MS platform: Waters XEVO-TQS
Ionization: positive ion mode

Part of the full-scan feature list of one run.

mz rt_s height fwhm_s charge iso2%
180.983 203 1.7e7 41 - -
180.919 203 1.6e7 41 - -
359.594 203 1.5e7 158 - -
121.954 206 1.3e8 13 - -
122.146 206 1.3e8 13 - -
122.082 206 1.3e8 13 - -
122.018 206 1.2e8 13 - -
122.211 206 1.2e8 13 - -
121.890 206 1.2e8 13 - -
122.275 206 1.2e8 13 - -
121.826 206 1.2e8 13 - -
121.762 206 1.0e8 13 - -
122.339 206 9.0e7 13 - -
121.698 206 8.4e7 13 - -
138.985 209 5.9e7 13 - -
139.113 209 5.5e7 16 - -
139.241 209 5.4e7 13 - -
139.177 209 5.2e7 16 - -
760.043 212 1.8e7 111 - -
150.060 212 1.6e7 54 - -
831.858 212 1.5e7 73 - -
149.868 212 1.5e7 51 - -
149.932 212 1.5e7 47 - -
758.059 215 2.4e7 117 - -
684.258 215 2.2e7 28 - -
757.611 215 2.1e7 104 - -
684.322 215 2.0e7 25 - -
758.187 215 2.0e7 104 - -
758.827 215 2.0e7 101 - -
684.387 215 1.9e7 25 - -
684.450 215 1.9e7 32 - -
758.443 215 1.8e7 76 - -
685.155 215 1.8e7 25 - -
149.996 215 1.7e7 51 - -
758.507 215 1.7e7 104 - -
684.771 215 1.7e7 35 - -
758.635 215 1.7e7 111 - -
150.253 215 1.7e7 54 - -
684.835 215 1.6e7 73 - -
150.125 215 1.6e7 51 - -
534.221 215 1.6e7 89 - -
831.986 215 1.6e7 57 - -
759.211 215 1.5e7 108 - -
685.859 215 1.5e7 76 - -
150.189 215 1.5e7 54 - -
534.157 215 1.5e7 101 - -
760.107 215 1.5e7 76 - -
759.723 215 1.5e7 82 - -
684.066 218 2.4e7 25 - -
757.995 218 2.3e7 114 - -
757.803 218 2.3e7 111 - -
757.739 218 2.3e7 111 - -
683.618 218 2.2e7 25 - -
758.123 218 2.2e7 111 - -
684.195 218 2.2e7 25 - -
683.554 218 2.1e7 35 - -
757.675 218 2.0e7 108 - -
684.963 218 1.9e7 32 - -
684.643 218 1.9e7 32 - -
759.915 218 1.9e7 82 - -
683.490 218 1.8e7 28 - -
758.315 218 1.8e7 104 - -
758.891 218 1.8e7 104 - -
759.019 218 1.8e7 104 - -
757.483 218 1.7e7 101 - -
684.579 218 1.7e7 22 - -
684.514 218 1.7e7 35 - -
685.091 218 1.7e7 22 - -
759.403 218 1.7e7 82 - -
578.132 218 1.6e7 92 - -
759.083 218 1.6e7 85 - -
759.275 218 1.6e7 82 - -
759.787 218 1.6e7 101 - -
610.073 218 1.6e7 16 - -
685.731 218 1.6e7 22 - -
685.987 218 1.6e7 41 - -
759.659 218 1.6e7 104 - -
759.979 218 1.5e7 82 - -
684.706 218 1.5e7 111 - -
758.955 221 2.0e7 85 - -
684.899 221 1.8e7 25 - -
759.531 221 1.6e7 101 - -
759.595 221 1.6e7 101 - -
759.851 221 1.6e7 82 - -
685.219 225 1.6e7 16 - -
759.147 225 1.6e7 82 - -
334.756 253 2.3e7 16 - -
335.140 253 1.9e7 22 - -
334.820 256 2.5e7 16 - -
686.947 256 1.5e7 13 - -
180.983 263 2.2e7 44 - -
180.919 263 2.1e7 44 - -
180.727 263 1.8e7 41 - -
180.791 263 1.8e7 47 - -
181.239 263 1.7e7 44 - -
139.881 266 4.8e7 28 - -
140.073 266 4.7e7 28 - -
139.689 266 4.1e7 32 - -
140.201 266 4.0e7 32 - -
181.111 266 2.2e7 41 - -
140.329 266 2.1e7 41 - -
181.175 266 2.0e7 44 - -
181.047 266 2.0e7 44 - -
180.663 266 1.5e7 44 - -
140.009 269 4.9e7 28 - -
140.137 269 4.6e7 28 - -
139.945 269 4.6e7 32 - -
139.817 269 4.4e7 32 - -
139.753 269 4.1e7 28 - -
140.265 269 3.4e7 32 - -
139.625 269 3.4e7 28 - -
139.561 269 2.6e7 41 - -
180.855 269 1.9e7 44 - -
118.113 275 1.8e7 22 - -
117.921 275 1.6e7 51 - -
118.177 275 1.5e7 51 - -
118.049 278 1.7e7 47 - -
186.553 291 1.3e8 16 - -
186.617 291 1.3e8 16 - -
186.681 291 1.3e8 16 - -
187.321 291 1.3e8 13 - -
187.257 291 1.3e8 16 - -
187.129 291 1.3e8 16 - -
187.065 291 1.3e8 16 - -
187.001 291 1.3e8 16 - -
186.937 291 1.3e8 16 - -
186.873 291 1.3e8 16 - -
186.809 291 1.3e8 16 - -
186.745 291 1.3e8 16 - -
187.193 291 1.3e8 16 - -
268.690 291 1.3e8 19 - -
269.458 291 1.3e8 13 - -
268.626 291 1.3e8 19 - -
268.562 291 1.3e8 19 - -
268.498 291 1.3e8 19 - -
268.434 291 1.3e8 16 - -
268.754 291 1.3e8 19 - -
268.818 291 1.3e8 19 - -
268.882 291 1.3e8 19 - -
268.946 291 1.3e8 19 - -
269.074 291 1.3e8 19 - -
269.138 291 1.3e8 19 - -
269.202 291 1.3e8 19 - -
269.266 291 1.3e8 19 - -
269.330 291 1.3e8 16 - -
269.394 291 1.3e8 13 - -
269.010 291 1.3e8 19 - -
514.698 291 1.3e8 155 - -
514.634 291 1.3e8 234 - -
105.180 291 1.3e8 13 - -
514.569 291 1.3e8 263 - -
514.506 291 1.3e8 269 - -
514.377 291 1.3e8 269 - -
514.313 291 1.3e8 364 - -
514.762 291 1.3e8 22 - -
105.244 291 1.3e8 13 - -
760.363 291 1.3e8 13 - -
760.299 291 1.3e8 13 - -
515.594 291 1.3e8 16 - -
515.530 291 1.3e8 16 - -
515.466 291 1.3e8 13 - -
515.402 291 1.3e8 19 - -
515.338 291 1.3e8 16 - -
515.274 291 1.3e8 16 - -
515.210 291 1.3e8 16 - -
760.235 291 1.3e8 16 - -
760.171 291 1.3e8 22 - -
515.146 291 1.3e8 16 - -
515.082 291 1.3e8 16 - -
515.018 291 1.3e8 16 - -
514.954 291 1.3e8 16 - -
514.826 291 1.3e8 22 - -
514.442 291 1.3e8 364 - -
105.116 291 1.3e8 13 - -
105.052 291 1.3e8 13 - -
104.988 291 1.3e8 13 - -
104.924 291 1.3e8 13 - -
104.860 291 1.3e8 13 - -
104.796 291 1.3e8 13 - -
104.732 291 1.3e8 13 - -
514.890 291 1.3e8 19 - -
760.491 291 1.3e8 19 - -
515.658 291 1.3e8 13 - -
515.978 291 1.3e8 13 - -
515.786 291 1.3e8 13 - -
515.914 291 1.3e8 13 - -
104.668 291 1.3e8 13 - -
515.722 291 1.3e8 13 - -
515.850 291 1.3e8 13 - -
186.489 291 1.3e8 13 - -
516.042 291 1.3e8 13 - -
516.106 291 1.2e8 13 - -
104.604 291 1.1e8 13 - -
760.107 291 1.1e8 13 - -
516.170 291 1.1e8 13 - -
105.308 291 1.0e8 13 - -
268.370 291 9.5e7 13 - -
516.234 291 8.7e7 13 - -
104.540 291 8.2e7 13 - -
516.298 291 6.9e7 13 - -
